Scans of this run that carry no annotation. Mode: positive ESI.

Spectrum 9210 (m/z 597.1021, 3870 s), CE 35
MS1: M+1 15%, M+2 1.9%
[588.2347,57]
[587.5690,257]
[581.0069,63]
[580.2486,74]
[579.4688,622]
[578.8578,531]
[577.5591,74]
[569.4597,204]
[561.3278,75]
[553.3077,1000]
[542.1906,96]
[538.3854,63]
[537.0922,129]
[529.6066,46]
[525.6419,117]
[515.3798,84]
[510.9498,239]
[499.6786,128]
[497.1898,74]
[490.7368,80]
[478.8792,52]
[465.0836,85]
[460.3862,63]
[458.1959,144]
[433.0911,753]
[415.0083,57]
[389.0791,147]
[349.2762,63]
[331.3854,100]
[301.1058,342]
[298.6721,41]
[273.1896,131]
[269.2261,63]
[256.1583,57]
[217.9813,63]
[213.1997,68]

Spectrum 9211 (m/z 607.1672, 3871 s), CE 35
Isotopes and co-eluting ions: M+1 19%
[589.3500,57]
[588.3411,41]
[475.2183,754]
[385.2469,22]
[271.1685,1000]

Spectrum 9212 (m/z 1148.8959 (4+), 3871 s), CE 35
[1674.0789,54]
[1609.4235,161]
[1526.7263,172]
[1525.5546,55]
[1470.5425,100]
[1469.6405,227]
[1420.5018,321]
[1419.5922,130]
[1372.2531,65]
[1371.0740,760]
[1370.0717,78]
[1344.2687,52]
[1335.8922,540]
[1335.1174,1000]
[1325.5542,74]
[1200.4370,80]
[1138.5684,88]
[1073.7362,75]
[1018.0149,68]
[962.5524,62]
[961.6251,843]
[926.0952,405]
[912.3545,81]
[905.2839,104]
[903.2206,89]
[877.5372,55]
[876.6464,450]
[869.8093,60]
[840.4818,59]
[827.7723,61]
[827.0292,136]
[801.1284,54]
[770.3461,164]
[761.9610,139]
[713.8978,63]
[678.8250,118]

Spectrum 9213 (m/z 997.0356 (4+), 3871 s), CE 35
[1372.0934,64]
[1371.2933,80]
[1241.5992,97]
[1240.2764,156]
[1217.7733,147]
[1217.0079,476]
[1215.8413,53]
[1188.5208,203]
[1132.8545,147]
[1131.9285,582]
[1083.2446,238]
[1082.3389,1000]
[1070.4651,62]
[1069.3162,127]
[1009.1804,120]
[983.7864,69]
[978.6702,52]
[976.7561,75]
[975.2765,70]
[915.6329,51]
[914.8730,240]
[910.9969,132]
[910.1503,553]
[908.8529,51]
[898.5880,55]
[895.8120,58]
[891.9841,64]
[887.2184,56]
[862.8611,52]
[861.0122,106]
[860.2837,109]
[803.9220,47]
[775.7500,148]
[726.2206,60]
[669.3699,55]
[643.4674,52]

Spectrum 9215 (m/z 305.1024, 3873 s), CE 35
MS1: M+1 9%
[202.9783,1000]

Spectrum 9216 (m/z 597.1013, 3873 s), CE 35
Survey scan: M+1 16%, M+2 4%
[587.6512,57]
[581.1719,74]
[579.5049,574]
[578.8130,252]
[577.5612,133]
[569.5655,45]
[555.3425,148]
[553.1494,870]
[550.3793,132]
[543.1225,57]
[539.1384,121]
[538.4788,66]
[536.4301,89]
[521.0954,92]
[496.1984,45]
[465.6638,53]
[460.3145,206]
[457.6649,115]
[435.2542,66]
[433.1367,1000]
[424.3672,66]
[421.4106,53]
[389.4412,116]
[386.8615,49]
[374.6764,40]
[369.0529,57]
[353.3035,62]
[344.1774,53]
[303.2143,44]
[302.3557,53]
[301.1921,83]
[287.3071,57]
[283.0494,91]
[268.2467,40]

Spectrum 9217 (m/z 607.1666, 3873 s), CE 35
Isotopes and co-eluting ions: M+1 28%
[589.2891,33]
[475.2004,592]
[271.0742,1000]

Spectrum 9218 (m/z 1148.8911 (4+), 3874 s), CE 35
[1609.9061,72]
[1539.7593,65]
[1526.5055,209]
[1470.1361,120]
[1469.4916,196]
[1420.5178,545]
[1419.4664,67]
[1379.1276,62]
[1371.4265,330]
[1370.8070,435]
[1362.7592,75]
[1335.9492,738]
[1335.3016,1000]
[1334.5966,439]
[1323.9465,94]
[1220.6746,63]
[1127.4656,65]
[1056.2516,95]
[962.6976,81]
[961.5999,741]
[938.2007,68]
[926.6619,110]
[925.9344,720]
[917.1187,61]
[912.0310,212]
[903.4363,68]
[876.9753,202]
[876.2887,373]
[867.9590,60]
[855.1575,62]
[842.1720,59]
[827.1725,147]
[770.5552,137]
[762.0680,82]
[679.4330,62]
[678.7471,63]

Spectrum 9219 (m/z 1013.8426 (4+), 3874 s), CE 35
[1878.8928,300]
[1264.7334,444]
[1225.0760,447]
[1217.6138,415]
[1191.2454,300]
[1190.3589,415]
[1130.1982,358]
[1054.6213,271]
[997.6697,762]
[995.8174,386]
[993.0051,271]
[988.1691,560]
[978.7029,357]
[977.6198,415]
[968.8523,1000]
[947.6661,385]
[938.4955,675]
[936.9209,501]
[935.4170,560]
[928.1707,560]
[851.6514,560]
[730.0377,524]
[623.4832,300]

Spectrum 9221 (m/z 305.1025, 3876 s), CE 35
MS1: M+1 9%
[203.0002,1000]

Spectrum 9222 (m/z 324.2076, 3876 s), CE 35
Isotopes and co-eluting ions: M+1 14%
[268.1278,1000]
[212.1257,31]

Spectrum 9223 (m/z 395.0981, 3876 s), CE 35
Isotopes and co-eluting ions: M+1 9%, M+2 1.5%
[377.3501,305]
[291.0628,70]
[231.0323,49]
[165.0122,41]
[146.9959,1000]
[126.9699,24]
[118.9530,46]

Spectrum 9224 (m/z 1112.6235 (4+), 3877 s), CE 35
[1576.0297,36]
[1520.5940,53]
[1519.5204,1000]
[1518.8102,243]
[1486.9510,25]
[1471.1870,25]
[1414.8049,36]
[1410.1018,20]
[1408.8854,94]
[1365.1106,73]
[1262.5669,33]
[1094.6216,21]
[1064.2902,31]
[1013.4702,75]
[859.6693,37]
[705.0984,278]
[669.5153,22]
[648.2968,89]
[596.7860,27]
[591.8884,67]
[535.5928,26]

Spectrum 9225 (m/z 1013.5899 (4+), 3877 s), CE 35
[1365.2421,180]
[1358.8646,616]
[1276.9152,238]
[1219.3690,136]
[1204.2845,136]
[1194.6270,179]
[1191.3953,301]
[1190.2100,179]
[1161.7725,530]
[1134.6631,764]
[1106.2454,1000]
[1049.7183,901]
[1046.5753,121]
[997.3428,223]
[995.6494,639]
[989.5977,615]
[977.8765,895]
[970.4546,314]
[937.2327,194]
[921.9922,703]
[921.1233,208]
[892.6475,310]
[865.5817,351]
[856.5719,167]
[851.3351,257]
[849.6163,150]
[840.7860,121]
[836.1583,192]
[828.1998,510]
[819.0712,238]
[742.1747,238]
[692.2190,339]
[653.0175,180]
[646.7417,310]
[413.1741,264]
[342.7473,180]

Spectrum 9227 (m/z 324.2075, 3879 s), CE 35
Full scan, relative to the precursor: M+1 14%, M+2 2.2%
[268.1198,1000]
[212.0847,40]

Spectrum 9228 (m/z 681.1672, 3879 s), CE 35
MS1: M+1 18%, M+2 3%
[663.3277,24]
[636.5185,25]
[595.1888,72]
[549.1360,551]
[505.0002,31]
[463.2292,66]
[433.3172,27]
[301.1053,1000]
[286.2053,133]
[258.1999,44]

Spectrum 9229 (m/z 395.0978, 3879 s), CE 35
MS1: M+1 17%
[377.2467,306]
[349.2595,22]
[335.3438,25]
[291.0953,156]
[243.0930,28]
[231.1165,21]
[165.0608,52]
[154.8065,23]
[146.8942,1000]
[127.0067,27]
[119.0378,51]

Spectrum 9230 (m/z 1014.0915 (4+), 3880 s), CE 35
[1436.6178,108]
[1365.1071,160]
[1225.9668,248]
[1216.9443,430]
[1191.1495,264]
[1190.2877,713]
[1134.7742,264]
[1107.0667,302]
[1106.3892,1000]
[1103.0388,183]
[1096.9950,639]
[1083.9303,399]
[1049.6161,618]
[1044.2360,147]
[996.5388,199]
[993.1816,173]
[981.4902,225]
[977.8170,359]
[950.9507,225]
[921.1824,967]
[892.7793,209]
[886.7230,158]
[881.2665,187]
[879.2678,148]
[864.9757,326]
[847.4460,290]
[837.0955,236]
[831.2321,196]
[734.3104,160]
[717.3158,134]
[665.4826,121]
[369.4816,213]

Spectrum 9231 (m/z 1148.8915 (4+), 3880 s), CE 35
[1673.8347,83]
[1609.5050,59]
[1526.6198,273]
[1470.6342,85]
[1469.9110,277]
[1420.9631,172]
[1420.2853,452]
[1371.5798,97]
[1370.9165,507]
[1369.9999,96]
[1336.2321,64]
[1335.4382,1000]
[1334.7958,360]
[1287.1848,91]
[1251.3364,54]
[1010.9697,66]
[980.4392,62]
[961.7876,799]
[952.8650,115]
[939.0754,78]
[926.1433,521]
[912.1891,148]
[905.1359,68]
[903.1517,51]
[876.6488,336]
[833.6241,53]
[826.8711,252]
[819.9188,103]
[770.7587,393]
[714.0256,144]
[697.9431,95]
[687.6477,55]
[658.3958,53]
[622.4690,57]
[570.8661,76]
[466.5071,51]

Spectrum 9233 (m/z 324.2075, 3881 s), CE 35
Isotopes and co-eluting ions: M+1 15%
[268.1373,1000]
[212.1643,38]

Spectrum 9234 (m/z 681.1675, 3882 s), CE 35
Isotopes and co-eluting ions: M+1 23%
[662.8033,50]
[595.2177,64]
[549.2382,559]
[505.2693,39]
[463.1744,48]
[433.3243,25]
[343.1300,20]
[301.1209,1000]
[286.1190,86]
[258.2073,23]

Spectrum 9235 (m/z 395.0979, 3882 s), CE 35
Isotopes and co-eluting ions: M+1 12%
[377.3400,327]
[349.3046,32]
[337.2667,22]
[291.1410,154]
[231.0781,50]
[164.9301,37]
[146.9991,1000]
[118.8849,59]

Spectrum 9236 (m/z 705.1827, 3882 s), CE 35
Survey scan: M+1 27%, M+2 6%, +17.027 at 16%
[695.5364,234]
[687.4371,602]
[686.4088,1000]
[668.1080,234]
[667.3237,158]
[659.4662,362]
[658.5488,168]
[651.3447,337]
[637.3808,141]
[619.9651,279]
[619.2675,376]
[606.4670,276]
[603.8337,431]
[551.8670,169]
[550.6071,474]
[540.4944,127]
[538.7289,181]
[533.5948,720]
[525.1107,210]
[489.4626,155]
[475.3906,183]
[449.3813,141]
[434.9063,155]
[433.8484,141]
[425.2902,114]
[302.7993,155]
[287.1158,156]
[286.2748,306]
[258.8723,182]
[233.2962,168]

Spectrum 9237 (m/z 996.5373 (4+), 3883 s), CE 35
[1606.8219,129]
[1371.2172,268]
[1370.4894,149]
[1240.6274,67]
[1238.8408,102]
[1222.5654,151]
[1216.4998,574]
[1215.5455,102]
[1159.8402,88]
[1132.2368,180]
[1131.5333,527]
[1108.5356,77]
[1082.6760,131]
[1081.9374,899]
[1010.2451,73]
[1009.2031,78]
[938.6898,78]
[919.8112,107]
[914.1127,142]
[910.0494,1000]
[902.0631,124]
[864.4888,83]
[860.8254,281]
[850.9016,113]
[844.4541,72]
[803.9518,179]
[775.7111,393]
[726.6865,170]
[725.7610,83]
[632.6621,88]
[620.9384,239]
[571.5585,117]
[522.6865,73]
[452.4829,73]
[364.4061,83]
[308.2477,83]

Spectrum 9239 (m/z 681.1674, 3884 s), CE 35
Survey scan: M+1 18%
[663.1778,24]
[595.1070,44]
[549.1357,576]
[505.0805,37]
[463.1822,54]
[301.1809,1000]
[286.1685,84]
[258.1220,24]

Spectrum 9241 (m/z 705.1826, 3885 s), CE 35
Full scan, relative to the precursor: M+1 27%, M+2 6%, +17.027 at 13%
[696.1557,201]
[691.0182,91]
[687.2147,1000]
[686.3364,956]
[673.6293,114]
[669.4053,346]
[655.6837,277]
[644.2421,91]
[643.1657,173]
[636.2875,100]
[634.5513,75]
[619.3296,254]
[609.3300,91]
[591.5732,108]
[580.3789,116]
[573.1009,271]
[563.4145,124]
[555.2040,99]
[551.2518,148]
[542.3828,99]
[534.2382,204]
[525.0709,102]
[521.1846,100]
[507.9032,75]
[449.0955,92]
[431.2258,147]
[427.2205,77]
[379.9297,212]
[348.9489,83]
[346.9766,116]

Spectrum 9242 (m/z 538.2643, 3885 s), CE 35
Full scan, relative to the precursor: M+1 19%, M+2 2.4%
[520.4872,45]
[392.3323,29]
[374.2822,1000]
[356.3515,72]
[269.1574,24]

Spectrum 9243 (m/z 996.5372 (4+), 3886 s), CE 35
[1371.2053,280]
[1240.4303,62]
[1218.5181,108]
[1216.7229,578]
[1188.5676,142]
[1132.3256,66]
[1131.4673,844]
[1083.1820,99]
[1082.2166,1000]
[1081.4445,146]
[1071.7362,100]
[1070.4734,202]
[1008.6139,75]
[978.9987,103]
[974.8667,61]
[964.1356,112]
[962.7115,183]
[957.9932,99]
[943.6138,84]
[937.2072,65]
[915.5453,80]
[910.8767,80]
[910.1223,425]
[909.3330,298]
[860.6727,172]
[859.0056,67]
[811.0304,57]
[805.4652,62]
[781.3313,98]
[727.1208,99]
[615.3860,62]
[603.1728,57]
[579.4204,71]
[509.3155,67]
[496.2791,57]
[438.4537,71]

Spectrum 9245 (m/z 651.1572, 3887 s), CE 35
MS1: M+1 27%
[565.1948,63]
[519.1479,684]
[475.2104,22]
[433.1087,60]
[403.1672,23]
[271.1196,1000]

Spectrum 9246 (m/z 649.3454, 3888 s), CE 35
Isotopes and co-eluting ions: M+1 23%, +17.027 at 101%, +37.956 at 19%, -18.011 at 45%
[640.3458,99]
[634.2678,44]
[632.2915,180]
[631.2680,1000]
[621.6227,128]
[619.6491,196]
[617.3875,112]
[616.2929,93]
[612.9882,122]
[593.2731,87]
[575.8553,129]
[560.5540,75]
[541.7766,196]
[532.1349,68]
[523.8943,128]
[517.3294,124]
[515.6815,81]
[508.3123,117]
[494.3792,56]
[492.2124,56]
[487.1335,216]
[469.4152,62]
[445.7836,124]
[429.4219,75]
[408.2968,81]
[377.1224,105]
[355.1429,81]
[348.2057,81]
[271.1488,691]
[202.0154,81]

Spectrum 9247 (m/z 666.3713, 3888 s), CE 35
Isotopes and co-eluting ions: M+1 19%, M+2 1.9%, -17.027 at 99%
[649.1661,313]
[648.3123,377]
[647.3834,145]
[644.4583,93]
[635.4594,61]
[634.0971,49]
[631.1835,386]
[629.6208,65]
[620.4887,53]
[587.6196,81]
[526.3864,61]
[522.6165,48]
[513.6752,52]
[512.1578,61]
[509.2491,61]
[486.4332,64]
[485.7875,93]
[481.0124,68]
[469.3907,1000]
[434.2025,64]
[365.4183,84]
[349.4280,92]
[344.3137,61]
[333.3034,76]
[325.3347,363]
[307.3629,112]
[269.2552,49]
[243.8988,49]
[233.1900,241]
[197.9338,45]

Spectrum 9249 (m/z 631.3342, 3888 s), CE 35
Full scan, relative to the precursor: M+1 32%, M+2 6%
[613.3295,346]
[612.6713,109]
[602.5665,64]
[597.7465,84]
[587.3380,117]
[585.3251,80]
[508.0297,107]
[487.4851,57]
[482.4487,77]
[469.2851,346]
[451.3657,1000]
[433.3742,632]
[415.3359,783]
[397.2200,116]
[391.3988,80]
[361.3929,161]
[359.3342,222]
[349.4051,392]
[341.2910,253]
[335.4148,55]
[325.3683,68]
[323.1896,110]
[315.2870,66]
[307.3614,390]
[305.3073,159]
[289.0730,86]
[287.2514,68]
[271.2414,68]
[257.2071,132]
[253.3079,60]
[245.2067,56]
[233.1761,80]
[230.9480,55]
[215.2077,179]
[213.2216,126]
[197.1715,105]

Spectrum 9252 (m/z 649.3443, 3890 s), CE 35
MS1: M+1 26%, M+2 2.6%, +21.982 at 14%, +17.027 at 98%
[640.0824,117]
[631.6844,312]
[630.9622,960]
[619.2645,200]
[613.1118,146]
[605.4921,382]
[604.6169,272]
[597.2823,217]
[594.0984,148]
[592.8506,189]
[581.7442,175]
[575.2294,146]
[573.8666,319]
[572.1647,391]
[568.4853,261]
[544.4204,148]
[539.4868,290]
[531.9608,241]
[521.1738,131]
[518.2435,232]
[506.1820,146]
[487.7440,189]
[445.1276,227]
[442.2049,184]
[413.3924,218]
[397.3087,175]
[379.6798,160]
[350.1425,161]
[271.1828,1000]
[257.0037,160]

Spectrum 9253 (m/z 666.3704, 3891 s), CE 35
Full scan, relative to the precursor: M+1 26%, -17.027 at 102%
[656.7169,37]
[652.1751,32]
[648.9984,245]
[648.3624,342]
[644.0283,32]
[634.4627,71]
[633.6159,35]
[631.3664,450]
[625.2927,24]
[623.3033,94]
[622.6270,62]
[619.6883,35]
[613.2837,63]
[603.3295,27]
[601.1208,59]
[599.5450,29]
[584.9265,32]
[577.2523,24]
[554.6037,58]
[486.7935,229]
[475.0742,40]
[469.3414,1000]
[458.3119,24]
[454.1820,32]
[452.4195,40]
[451.1327,27]
[426.0928,32]
[356.3062,21]
[325.0300,395]
[310.1506,32]
[307.3007,79]
[215.0788,81]
[209.1727,27]

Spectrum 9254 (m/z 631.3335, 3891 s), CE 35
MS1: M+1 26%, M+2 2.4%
[613.3237,331]
[587.2309,80]
[569.4564,69]
[469.4293,240]
[451.4026,1000]
[433.3353,502]
[415.2809,620]
[403.4301,55]
[397.2853,139]
[391.3948,220]
[377.2731,68]
[359.2862,96]
[349.3620,208]
[341.2222,237]
[337.2062,59]
[331.2289,62]
[325.3814,55]
[323.2536,120]
[313.3185,101]
[307.2674,641]
[305.2132,87]
[299.1725,115]
[281.2052,74]
[275.3217,70]
[271.1790,55]
[269.2458,69]
[267.0678,55]
[263.2149,76]
[261.1127,60]
[257.1760,91]
[253.1553,55]
[233.1263,97]
[225.1879,55]
[221.1247,56]
[215.1404,137]
[213.1702,55]

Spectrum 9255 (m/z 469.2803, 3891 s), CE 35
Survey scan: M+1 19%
[451.3360,461]
[450.7269,48]
[437.2095,50]
[433.3842,190]
[415.2603,324]
[391.3940,45]
[377.3351,108]
[359.3129,76]
[341.3498,116]
[335.1363,48]
[323.2148,96]
[313.3440,61]
[307.3241,1000]
[305.2067,47]
[293.2975,53]
[275.2037,112]
[269.1953,44]
[257.2945,56]
[255.2536,67]
[253.2948,53]
[251.2266,60]
[231.2253,85]
[227.2564,54]
[215.2541,222]
[213.2531,141]
[203.0744,49]
[197.0540,56]
[187.2117,106]
[185.1492,85]
[183.2278,51]
[173.0682,80]
[171.0827,50]
[159.0124,119]
[149.0354,68]
[146.9460,42]
[145.0422,63]

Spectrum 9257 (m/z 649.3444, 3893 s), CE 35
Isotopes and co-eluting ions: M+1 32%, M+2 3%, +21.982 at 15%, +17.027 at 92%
[632.8261,71]
[631.7707,243]
[631.1542,338]
[617.4674,61]
[614.6663,85]
[613.3881,132]
[612.7480,179]
[605.4439,190]
[603.0024,61]
[599.2810,189]
[589.0456,61]
[579.6531,155]
[574.2288,56]
[560.5112,51]
[559.1858,146]
[557.6024,51]
[514.5659,96]
[502.4540,121]
[494.5884,71]
[487.1332,86]
[485.5906,106]
[475.2447,162]
[469.4213,86]
[459.8994,61]
[453.2405,47]
[383.1753,61]
[369.1024,56]
[335.0587,66]
[331.3345,46]
[277.0188,56]
[271.1558,1000]
[240.2097,51]
[237.7684,61]
[227.1976,65]
[211.2277,46]
[207.0517,79]

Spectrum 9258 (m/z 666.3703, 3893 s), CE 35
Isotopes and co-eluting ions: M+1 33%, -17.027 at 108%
[649.8433,42]
[649.1561,162]
[648.4044,427]
[647.6972,31]
[643.4991,31]
[634.5430,29]
[631.3275,688]
[629.7563,26]
[623.5002,46]
[609.2232,42]
[608.3842,62]
[604.2493,43]
[600.1675,45]
[586.9977,29]
[574.2245,40]
[568.8961,31]
[551.4754,53]
[532.5776,27]
[490.9862,38]
[487.5718,38]
[484.7423,27]
[469.3766,1000]
[466.2175,52]
[444.9992,26]
[416.4474,31]
[409.2254,34]
[393.3774,29]
[389.7578,50]
[354.1932,42]
[325.2995,511]
[323.8193,27]
[307.2529,244]
[299.2131,33]
[294.1929,34]
[233.1927,154]
[215.2148,103]

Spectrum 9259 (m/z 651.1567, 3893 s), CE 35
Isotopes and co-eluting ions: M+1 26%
[633.2863,25]
[632.2759,22]
[565.1733,78]
[519.1321,617]
[475.2429,30]
[433.0606,45]
[403.3157,22]
[271.0900,1000]

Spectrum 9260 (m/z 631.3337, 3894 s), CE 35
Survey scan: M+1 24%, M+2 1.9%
[613.4078,153]
[612.6650,60]
[533.3222,50]
[469.3979,236]
[451.3246,1000]
[433.3517,470]
[415.3798,651]
[403.4798,77]
[397.2957,120]
[391.3735,206]
[377.1937,76]
[373.2913,41]
[359.3189,134]
[349.2413,224]
[341.2787,228]
[335.3770,42]
[323.2706,135]
[313.3138,88]
[307.2581,623]
[305.2441,99]
[299.3531,78]
[297.2664,39]
[295.2867,77]
[289.3140,61]
[287.3466,77]
[285.2922,46]
[275.3158,95]
[273.2112,42]
[269.1646,53]
[263.1163,45]
[257.2170,67]
[253.1991,57]
[233.2602,204]
[215.2636,116]
[213.1227,67]
[197.0912,65]

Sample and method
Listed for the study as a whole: Petroselinum crispum, blank sample
Mass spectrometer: LTQ-FT (Thermo Fisher Scientific)
This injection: treatment: cultivation shelf grown, 34S labeled; tissue: shoot; organism: Petroselinum crispum; cultivar: Paramount
Title: LC-MS analysis of parsley
Repository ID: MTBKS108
